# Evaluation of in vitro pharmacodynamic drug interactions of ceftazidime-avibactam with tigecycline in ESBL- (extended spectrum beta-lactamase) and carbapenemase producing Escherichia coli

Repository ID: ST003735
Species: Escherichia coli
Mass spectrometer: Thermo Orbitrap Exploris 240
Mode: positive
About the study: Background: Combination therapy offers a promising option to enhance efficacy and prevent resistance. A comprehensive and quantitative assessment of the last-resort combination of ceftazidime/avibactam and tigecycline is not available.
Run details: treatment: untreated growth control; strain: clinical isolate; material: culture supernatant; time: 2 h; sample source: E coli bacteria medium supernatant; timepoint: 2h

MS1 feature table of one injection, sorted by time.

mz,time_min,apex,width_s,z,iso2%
72.0806,16.61,2.6e6,10,-,-
266.1610,16.61,1.3e6,9,1,-
166.0861,16.62,4.3e6,48,-,-
285.1688,16.62,9.6e5,8,-,-
306.1534,16.62,5.2e5,8,1,-
70.0650,16.64,2.9e6,48,-,-
207.1107,16.67,8.0e5,9,2,-
413.2142,16.69,3.0e6,7,1,-
150.0581,16.69,2.5e6,4,-,-
90.0548,16.70,2.0e6,40,-,-
130.0861,16.70,9.3e5,8,-,-
86.0963,16.72,5.7e6,6,-,-
72.0807,16.72,2.4e6,7,-,-
104.0705,16.78,1.4e6,6,-,-
265.0155,16.78,1.1e6,8,1,31
128.0191,16.78,1.1e6,10,1,-
103.1229,16.78,9.4e5,9,-,-
123.0402,16.78,9.0e5,9,1,16
241.9995,16.78,8.9e5,8,1,33
223.9889,16.78,8.3e5,7,1,28
118.0861,16.79,3.5e6,6,-,-
110.0086,16.79,3.0e6,10,1,14
169.0457,16.79,9.0e5,10,1,15
86.0963,16.82,5.5e6,6,-,-
577.7988,16.84,5.4e5,18,2,-
72.0806,16.92,2.5e6,9,-,-
86.0963,16.93,5.4e6,12,-,-
584.8119,16.95,5.6e5,23,2,-
413.2252,16.96,2.5e6,6,1,-
683.8236,16.96,8.8e5,17,2,-
207.1163,16.96,6.4e5,6,2,-
70.0650,16.98,2.7e6,16,-,-
104.0705,16.98,1.5e6,18,-,-
103.1228,16.98,9.6e5,18,-,-
130.0861,17.01,9.8e5,39,-,-
306.1533,17.02,1.5e6,11,1,-
567.3353,17.02,8.2e5,6,1,-
322.1272,17.02,7.0e5,10,-,-
156.0766,17.04,4.1e6,10,1,-
285.1687,17.04,2.4e6,7,1,-
266.1610,17.04,1.7e6,9,1,-
147.1127,17.05,2.4e6,79,-,-
508.2905,17.05,5.4e5,8,-,-
286.1779,17.07,5.6e5,5,1,-
86.0963,17.08,5.7e6,9,-,-
150.0581,17.10,2.5e6,18,-,-
72.0806,17.12,2.4e6,6,-,-
369.1990,17.12,6.7e5,7,1,17
90.0548,17.15,1.9e6,15,-,-
491.7872,17.15,1.1e6,16,-,-
166.0861,17.16,4.1e6,6,-,-
118.0861,17.16,3.5e6,30,-,-
70.0650,17.16,2.8e6,14,-,-
492.2889,17.19,5.5e5,16,-,-
123.0847,17.21,5.7e5,5,-,-
103.1228,17.27,8.2e5,6,-,-
166.0861,17.28,4.0e6,6,-,-
104.0705,17.32,1.3e6,12,-,-
123.0844,17.32,6.3e5,4,-,-
150.0581,17.33,2.5e6,20,-,-
86.0963,17.35,5.2e6,6,-,-
72.0806,17.35,2.4e6,17,-,-
404.2501,17.39,1.6e6,9,1,-
166.0861,17.42,4.1e6,14,-,-
103.1228,17.47,8.4e5,18,-,-
438.2708,17.53,2.6e6,14,1,3
86.0963,17.56,5.4e6,12,-,-
118.0861,17.56,3.3e6,10,-,-
219.6391,17.56,1.2e6,15,2,-
72.0806,17.58,2.4e6,9,-,-
70.0649,17.61,2.6e6,4,-,-
90.0548,17.61,2.0e6,22,-,-
130.0861,17.62,7.5e5,103,-,-
103.1228,17.64,8.2e5,11,-,-
86.0963,17.67,5.2e6,6,-,-
118.0861,17.70,3.2e6,4,-,-
133.0316,17.70,5.7e5,100,-,-
166.0861,17.71,4.2e6,16,-,-
147.1126,17.78,1.3e6,24,-,-
72.0806,17.79,2.4e6,15,-,-
104.0705,17.79,1.3e6,6,-,-
132.0653,17.84,7.4e5,19,-,-
86.0963,17.85,4.9e6,6,-,-
86.0963,17.90,5.0e6,6,-,-
150.0581,17.90,2.6e6,18,-,-
166.0861,17.92,4.4e6,8,-,-
118.0861,17.92,3.3e6,15,-,-
70.0650,17.92,2.8e6,28,-,-
118.0861,17.99,3.3e6,8,-,-
72.0806,17.99,2.3e6,5,-,-
117.0738,18.01,1.1e6,26,-,-
86.0963,18.02,4.6e6,5,-,-
72.0806,18.04,2.2e6,6,-,-
120.0654,18.04,1.1e6,9,-,-
166.0860,18.05,4.5e6,9,-,-
118.0861,18.07,3.3e6,16,-,-
90.0548,18.07,2.3e6,7,-,-
76.0391,18.07,5.5e5,12,-,-
72.0806,18.09,2.1e6,6,-,-
120.0653,18.09,1.2e6,5,-,-
